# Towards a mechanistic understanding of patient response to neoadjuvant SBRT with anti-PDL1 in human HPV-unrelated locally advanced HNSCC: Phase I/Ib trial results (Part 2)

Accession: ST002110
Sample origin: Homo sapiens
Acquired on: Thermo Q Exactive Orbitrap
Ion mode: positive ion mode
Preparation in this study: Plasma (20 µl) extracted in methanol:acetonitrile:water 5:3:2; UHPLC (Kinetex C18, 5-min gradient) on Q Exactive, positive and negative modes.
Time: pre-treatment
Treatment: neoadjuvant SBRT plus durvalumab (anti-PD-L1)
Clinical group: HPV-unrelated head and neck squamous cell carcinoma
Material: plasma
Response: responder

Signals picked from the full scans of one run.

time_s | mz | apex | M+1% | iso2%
112 | 391.698 | 1.4e5 | - | -
112 | 267.120 | 7.2e4 | - | -
112 | 850.468 | 3.5e5 | 38 | -
112 | 328.248 | 3.4e5 | - | -
112 | 199.169 | 1.3e5 | - | -
112 | 184.133 | 1.0e5 | - | -
112 | 828.486 | 9.7e4 | - | -
112 | 124.999 | 9.4e4 | - | -
112 | 389.073 | 7.9e4 | - | -
112 | 675.543 | 7.8e4 | - | -
112 | 162.984 | 4.2e4 | - | -
113 | 208.073 | 3.5e5 | - | -
113 | 209.117 | 2.2e5 | - | -
113 | 345.227 | 2.2e5 | - | -
113 | 114.017 | 1.5e5 | - | -
113 | 367.208 | 1.3e5 | - | -
113 | 172.956 | 1.3e5 | - | -
113 | 127.112 | 1.2e5 | - | -
113 | 303.180 | 1.2e5 | - | -
113 | 291.195 | 9.4e4 | - | -
113 | 785.651 | 9.3e4 | - | -
113 | 181.988 | 8.9e4 | - | -
113 | 103.086 | 7.7e4 | - | -
113 | 104.105 | 7.7e4 | - | -
113 | 155.994 | 6.0e4 | - | -
113 | 165.983 | 5.6e4 | - | -
113 | 490.207 | 5.2e4 | - | -
113 | 300.143 | 5.2e4 | - | -
113 | 182.022 | 5.2e4 | - | -
113 | 194.154 | 5.1e4 | - | -
113 | 115.077 | 4.1e4 | - | -
113 | 546.384 | 4.1e4 | - | -
113 | 600.261 | 3.4e4 | - | -
113 | 184.073 | 3.8e5 | - | -
113 | 86.096 | 3.3e5 | - | -
113 | 524.298 | 2.2e5 | 104 | -
113 | 340.248 | 2.1e5 | - | -
113 | 132.035 | 1.4e5 | - | -
113 | 478.327 | 1.4e5 | - | -
113 | 217.979 | 1.3e5 | - | -
113 | 176.070 | 1.1e5 | - | -
113 | 301.164 | 1.0e5 | - | -
113 | 213.983 | 1.0e5 | - | -
113 | 140.991 | 9.2e4 | - | -
113 | 588.236 | 8.4e4 | - | -
113 | 598.265 | 8.1e4 | - | -
113 | 89.008 | 8.0e4 | - | -
113 | 104.107 | 7.9e4 | - | -
113 | 239.127 | 7.4e4 | - | -
113 | 176.952 | 7.2e4 | - | -
113 | 299.148 | 7.1e4 | - | -
113 | 224.011 | 7.1e4 | - | -
113 | 235.132 | 6.4e4 | - | -
113 | 102.509 | 6.2e4 | - | -
113 | 108.023 | 6.1e4 | - | -
113 | 195.020 | 5.6e4 | - | -
113 | 732.552 | 5.3e4 | - | -
113 | 534.295 | 4.4e4 | - | -
113 | 85.087 | 4.3e4 | - | -
113 | 237.020 | 2.8e4 | - | -
113 | 81.045 | 2.7e5 | - | -
113 | 216.981 | 2.5e5 | - | -
113 | 215.983 | 2.3e5 | - | -
113 | 247.154 | 2.1e5 | - | -
113 | 330.263 | 1.7e5 | - | -
113 | 318.657 | 1.7e5 | 48 | -
113 | 174.957 | 1.5e5 | - | -
113 | 110.522 | 1.5e5 | - | -
113 | 95.060 | 1.4e5 | - | -
113 | 456.331 | 1.3e5 | - | -
113 | 295.648 | 1.2e5 | - | -
113 | 813.682 | 1.2e5 | - | -
113 | 269.135 | 1.2e5 | - | -
113 | 523.298 | 9.9e4 | 61 | -
113 | 125.000 | 9.9e4 | - | -
113 | 130.522 | 9.4e4 | - | -
113 | 812.671 | 9.4e4 | - | -
113 | 702.561 | 9.4e4 | - | -
113 | 207.101 | 9.2e4 | - | -
113 | 132.055 | 8.6e4 | - | -
113 | 626.352 | 8.6e4 | - | -
113 | 589.233 | 7.4e4 | - | -
113 | 269.099 | 7.3e4 | - | -
113 | 287.148 | 5.2e4 | - | -
113 | 132.032 | 5.2e4 | - | -
113 | 299.269 | 4.9e4 | - | -
113 | 590.232 | 4.9e4 | - | -
113 | 575.386 | 4.6e4 | - | -
113 | 328.219 | 4.5e4 | - | -
113 | 676.545 | 4.2e4 | - | -
113 | 237.872 | 4.1e4 | - | -
113 | 195.101 | 4.0e4 | - | -
113 | 166.026 | 4.0e4 | - | -
114 | 525.373 | 1.6e5 | - | -
114 | 208.015 | 1.1e5 | - | -
114 | 599.262 | 7.9e4 | - | -
114 | 130.086 | 7.6e4 | - | -
114 | 180.159 | 7.0e4 | - | -
114 | 136.062 | 6.4e4 | - | -
114 | 787.666 | 6.1e4 | - | -
